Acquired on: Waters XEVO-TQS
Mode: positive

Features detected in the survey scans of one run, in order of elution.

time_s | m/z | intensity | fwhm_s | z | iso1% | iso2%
526 | 333.539 | 1.7e6 | 92 | - | - | -
526 | 119.073 | 1.7e6 | 19 | - | - | -
526 | 185.272 | 1.2e6 | 22 | - | - | -
529 | 422.520 | 1.8e6 | 38 | - | - | -
529 | 182.263 | 1.4e6 | 22 | - | - | -
533 | 421.944 | 3.5e6 | 41 | - | - | -
533 | 423.224 | 2.6e6 | 32 | - | - | -
533 | 157.999 | 1.6e6 | 22 | - | - | -
533 | 184.824 | 1.6e6 | 41 | - | - | -
533 | 423.032 | 1.6e6 | 114 | - | - | -
533 | 422.904 | 1.5e6 | 28 | - | - | -
533 | 247.244 | 1.1e6 | 32 | - | - | -
536 | 185.208 | 2.3e6 | 44 | - | - | -
536 | 395.506 | 1.7e6 | 127 | - | - | -
539 | 359.786 | 2.7e6 | 57 | - | - | -
539 | 358.953 | 1.9e6 | 47 | - | - | -
539 | 407.861 | 1.6e6 | 35 | - | - | -
539 | 161.969 | 1.5e6 | 25 | - | - | -
542 | 395.186 | 3.4e6 | 25 | - | - | -
542 | 422.200 | 3.2e6 | 261 | - | - | -
542 | 165.938 | 2.5e6 | 25 | - | - | -
542 | 185.144 | 1.8e6 | 19 | - | - | -
542 | 336.932 | 1.5e6 | 28 | - | - | -
542 | 337.252 | 1.4e6 | 41 | - | - | -
542 | 368.556 | 1.4e6 | 22 | - | - | -
542 | 520.075 | 1.0e6 | 35 | - | - | -
545 | 422.584 | 1.9e6 | 25 | - | - | -
545 | 304.860 | 1.7e6 | 32 | - | - | -
545 | 359.338 | 1.2e6 | 13 | - | - | -
545 | 396.082 | 9.8e5 | 16 | - | - | -
548 | 359.850 | 2.3e6 | 162 | - | - | -
548 | 336.996 | 1.6e6 | 63 | - | - | -
548 | 184.888 | 1.5e6 | 22 | - | - | -
548 | 423.288 | 1.5e6 | 35 | - | - | -
548 | 408.117 | 1.4e6 | 35 | - | - | -
548 | 361.322 | 1.4e6 | 60 | - | - | -
552 | 408.245 | 1.8e6 | 44 | - | - | -
552 | 119.009 | 1.6e6 | 38 | - | - | -
552 | 337.060 | 1.2e6 | 22 | - | - | -
552 | 345.894 | 9.5e5 | 28 | - | - | -
